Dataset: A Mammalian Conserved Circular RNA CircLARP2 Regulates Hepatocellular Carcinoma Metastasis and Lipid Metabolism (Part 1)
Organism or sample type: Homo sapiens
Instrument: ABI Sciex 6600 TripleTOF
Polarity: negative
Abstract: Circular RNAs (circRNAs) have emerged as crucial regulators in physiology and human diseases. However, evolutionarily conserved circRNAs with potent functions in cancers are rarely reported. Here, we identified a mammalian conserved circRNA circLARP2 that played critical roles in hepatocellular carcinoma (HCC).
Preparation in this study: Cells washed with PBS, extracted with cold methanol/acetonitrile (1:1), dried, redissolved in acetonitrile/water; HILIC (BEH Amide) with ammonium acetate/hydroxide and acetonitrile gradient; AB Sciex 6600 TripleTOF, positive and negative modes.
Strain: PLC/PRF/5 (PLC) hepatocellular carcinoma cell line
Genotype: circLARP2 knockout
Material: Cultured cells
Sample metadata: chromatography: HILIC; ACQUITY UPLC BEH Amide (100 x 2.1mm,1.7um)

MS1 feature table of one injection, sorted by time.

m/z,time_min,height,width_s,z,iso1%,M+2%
231.9321,10.90,3.2e5,12,-,-,-
1607.1107,10.90,2.8e5,4,-,-,-
877.5822,10.90,2.6e5,12,-,-,-
716.1775,10.92,1.1e6,8,1,37,-
726.5925,10.92,8.7e5,6,1,54,-
842.5913,10.92,7.5e5,5,1,54,-
846.4848,10.92,5.5e5,6,-,-,-
716.8580,10.92,4.9e5,9,-,-,-
1456.0462,10.92,4.1e5,5,1,74,-
1445.1269,10.92,3.8e5,4,-,-,-
1405.0509,10.92,3.7e5,4,-,-,-
760.5813,10.92,3.6e5,7,-,-,-
1468.0815,10.92,3.4e5,13,-,-,-
1626.9542,10.92,3.0e5,5,-,-,-
255.2337,10.92,1.9e5,7,-,-,-
1528.1371,10.93,1.2e6,13,1,98,56
853.6494,10.93,1.0e6,9,1,62,-
756.5509,10.93,3.0e5,14,-,-,-
1483.0593,10.93,2.8e5,5,-,-,-
1526.1182,10.95,4.6e5,8,-,-,-
1508.0744,10.95,2.2e5,10,-,-,-
1552.1389,10.97,9.0e5,9,1,111,77
716.8941,10.97,6.1e5,8,1,37,-
896.4974,10.97,3.6e5,6,-,-,-
233.1553,10.97,1.6e5,7,-,-,-
1540.1413,10.98,8.3e5,9,1,72,52
281.2495,10.98,8.0e5,14,1,28,-
742.9298,10.98,6.0e5,11,-,-,-
766.9481,10.98,6.0e5,6,-,-,-
800.5839,10.98,6.0e5,8,1,70,-
1587.1593,10.98,3.1e5,7,-,-,-
1493.0857,10.98,2.6e5,8,-,-,-
890.6317,10.99,1.1e6,8,1,65,-
766.1544,10.99,8.5e5,8,1,50,-
1517.1408,10.99,7.3e5,13,-,-,-
1527.1255,10.99,3.1e5,7,-,-,-
303.2339,10.99,3.1e5,7,-,-,-
812.5385,10.99,2.9e5,10,-,-,-
217.7797,10.99,2.5e5,14,-,-,-
742.1715,11.01,8.9e5,8,1,44,-
1560.1073,11.01,6.4e5,4,1,77,-
742.8938,11.01,5.9e5,6,-,-,-
766.9114,11.01,4.5e5,8,-,-,-
1555.1519,11.03,5.1e5,11,-,-,-
1481.1399,11.03,4.5e5,4,-,-,-
1469.0817,11.03,3.5e5,12,-,-,-
1494.0992,11.03,3.1e5,5,-,-,-
906.6269,11.04,7.6e5,9,1,60,-
872.4993,11.04,4.3e5,11,-,-,-
367.3592,11.04,3.7e5,7,-,-,-
1516.1377,11.06,7.1e5,16,-,-,-
880.6091,11.08,9.4e5,7,1,64,-
779.5630,11.08,2.2e5,8,-,-,-
653.4959,11.08,2.2e5,6,-,-,-
1506.1542,11.09,9.5e5,7,1,96,-
873.6726,11.09,7.4e5,6,1,50,-
780.5935,11.09,3.5e5,10,-,-,-
1600.1907,11.11,7.5e5,6,1,93,49
886.5826,11.11,7.1e5,10,-,-,-
789.0032,11.11,5.5e5,7,1,46,-
1626.9519,11.11,3.3e5,6,1,77,-
1253.7592,11.12,4.1e5,5,1,71,-
918.5408,11.12,3.9e5,6,-,-,-
1582.1840,11.12,3.7e5,8,1,67,110
847.6592,11.12,3.6e5,8,-,-,-
1610.2103,11.12,2.7e5,7,1,93,-
1614.2103,11.12,2.7e5,7,-,-,-
883.5898,11.12,2.1e5,7,-,-,-
818.1762,11.12,1.9e5,6,-,-,-
903.6010,11.14,1.0e6,7,1,80,29
1558.1849,11.14,9.5e5,7,1,95,-
1588.1971,11.14,8.9e5,8,1,108,-
1593.1923,11.14,3.5e5,6,-,-,-
729.5102,11.14,2.3e5,8,-,-,-
1508.1667,11.15,1.1e6,8,1,116,-
704.5264,11.15,9.6e5,11,1,50,-
1548.1464,11.15,9.5e5,7,1,89,-
892.6465,11.15,8.9e5,8,1,55,-
887.5848,11.15,4.0e5,6,-,-,-
1379.8450,11.15,3.5e5,7,1,102,-
1578.1885,11.15,2.9e5,15,-,-,-
1630.2050,11.15,2.1e5,9,-,-,-
464.3164,11.15,2.0e5,8,-,-,-
1574.1699,11.17,5.7e5,12,1,93,75
1484.1662,11.17,4.9e5,5,1,72,-
912.5990,11.17,3.0e5,15,-,-,-
1544.1493,11.19,5.8e5,7,1,99,81
1539.1863,11.19,5.6e5,5,1,66,-
1550.1003,11.19,5.6e5,4,1,86,-
832.5699,11.19,4.6e5,8,1,65,-
774.1582,11.19,4.2e5,8,-,-,-
882.5860,11.19,3.9e5,10,-,-,-
1618.2078,11.19,3.0e5,4,1,67,-
913.6020,11.19,2.9e5,5,-,-,-
293.1769,11.19,1.3e5,8,-,-,-
1235.8049,11.20,7.0e5,8,1,86,-
552.5017,11.20,2.2e5,4,-,-,-
904.5057,11.20,2.1e5,5,-,-,-
841.6524,11.22,8.2e5,5,1,61,-
1615.2143,11.22,1.7e5,8,-,-,-
1560.2003,11.24,1.1e6,13,1,106,-
1590.2107,11.24,9.7e5,12,1,96,51
852.6156,11.24,3.0e5,10,-,-,-
1489.1444,11.25,8.7e5,15,1,52,-
1497.1479,11.25,7.1e5,12,1,57,-
1540.2092,11.25,4.2e5,9,-,-,-
921.5601,11.25,2.6e5,10,-,-,-
1577.1921,11.25,2.5e5,17,-,-,-
1606.1939,11.25,2.4e5,11,-,-,-
1579.1954,11.25,1.6e5,9,-,-,-
791.2061,11.27,4.4e5,6,-,-,-
1603.2049,11.27,2.6e5,18,-,-,-
1476.1446,11.27,2.4e5,6,-,-,-
596.4748,11.28,5.6e5,7,-,-,-
874.5626,11.28,2.6e5,8,-,-,-
1525.1594,11.28,2.4e5,16,1,115,-
910.6507,11.28,2.2e5,11,-,-,-
466.3318,11.28,1.8e5,6,-,-,-
1050.6794,11.30,3.5e5,7,-,-,-
1552.1855,11.30,2.4e5,11,-,-,-
1604.1922,11.31,5.4e5,11,1,104,-
920.5582,11.31,4.7e5,12,-,-,-
915.6005,11.31,3.5e5,7,-,-,-
1630.2038,11.31,2.9e5,8,1,111,-
1523.1650,11.33,9.6e5,13,1,56,-
828.6160,11.33,8.3e5,19,1,55,-
1586.2156,11.33,5.1e5,9,1,119,-
1548.1795,11.33,5.0e5,6,1,81,104
816.1916,11.33,2.1e5,11,-,-,-
1477.1471,11.33,1.6e5,9,-,-,-
929.6173,11.33,1.6e5,5,-,-,-
1574.1868,11.33,1.2e5,6,-,-,-
1150.7508,11.35,8.2e5,6,1,68,20
550.5230,11.35,3.2e5,6,-,-,-
1553.1884,11.35,2.1e5,8,-,-,-
946.5756,11.35,1.8e5,6,-,-,-
1261.8202,11.35,1.7e5,5,1,91,-
716.5627,11.37,4.1e5,9,1,58,-
1612.2305,11.37,2.9e5,6,1,95,68
686.5155,11.37,1.1e5,8,-,-,-
1124.7366,11.38,5.8e5,8,1,59,27
704.5266,11.38,5.0e5,7,1,51,-
206.9728,11.38,4.3e5,15,-,-,-
926.5780,11.38,3.2e5,10,-,-,-
844.5523,11.38,3.0e5,4,-,-,-
1217.7923,11.38,3.0e5,6,1,80,-
538.5224,11.38,2.9e5,7,1,44,-
876.6170,11.38,2.8e5,7,1,44,-
854.6314,11.38,2.3e5,11,-,-,-
811.5328,11.38,2.1e5,6,-,-,-
781.5988,11.38,1.9e5,7,-,-,-
904.6060,11.38,1.8e5,4,-,-,-
622.4905,11.38,1.7e5,7,-,-,-
1171.7876,11.38,1.7e5,9,-,-,-
578.5178,11.38,1.5e5,6,-,-,-
873.6763,11.38,1.2e5,4,-,-,-
1466.9146,11.40,7.4e5,8,1,81,37
959.5300,11.40,6.6e5,9,2,89,-
762.5447,11.40,5.6e5,5,1,75,-
1515.1603,11.40,3.3e5,11,1,55,-
908.5994,11.40,2.1e5,7,-,-,-
1541.1617,11.40,2.0e5,7,-,-,-
743.5102,11.40,1.9e5,4,-,-,-
952.5881,11.40,1.5e5,5,-,-,-
872.5684,11.40,1.4e5,9,-,-,-
891.5997,11.41,7.4e5,8,1,42,18
860.5461,11.41,3.8e5,6,1,43,-
1420.1145,11.41,2.5e5,5,1,78,-
810.6057,11.41,1.4e5,6,-,-,-
829.5806,11.41,1.4e5,9,-,-,-
746.5712,11.41,1.3e5,5,-,-,-
826.6009,11.43,6.7e5,7,1,47,-
932.6418,11.43,6.5e5,8,1,61,-
1440.8983,11.43,3.9e5,6,1,79,43
1444.0936,11.43,2.7e5,4,1,82,-
891.6847,11.43,1.6e5,4,-,-,-
255.2336,11.43,1.5e5,7,-,-,-
1502.1516,11.43,1.3e5,5,-,-,-
1472.1524,11.45,8.7e5,11,1,114,57
906.6269,11.45,5.7e5,7,1,50,-
836.5453,11.45,5.7e5,9,1,59,-
836.5063,11.45,3.8e5,9,1,48,-
1376.0550,11.45,3.7e5,6,1,110,-
231.9320,11.45,3.4e5,17,-,-,-
1494.0956,11.45,2.6e5,5,1,93,-
1176.7675,11.46,8.4e5,7,1,77,32
1470.0971,11.46,6.9e5,9,1,110,-
831.4944,11.46,4.6e5,9,-,-,-
828.5765,11.46,3.3e5,19,-,-,-
784.4924,11.46,2.0e5,8,-,-,-
852.6148,11.46,1.9e5,15,-,-,-
822.6067,11.46,1.3e5,8,-,-,-
293.1768,11.48,1.4e5,18,-,-,-
1432.0803,11.49,1.0e6,7,1,86,42
890.6332,11.49,6.8e5,9,1,71,-
1424.0514,11.49,6.5e5,8,1,100,55
798.5314,11.49,5.0e5,8,1,49,-
796.5871,11.49,4.8e5,9,1,57,-
1486.1277,11.49,2.2e5,7,-,-,-
1521.1184,11.49,1.8e5,7,-,-,-
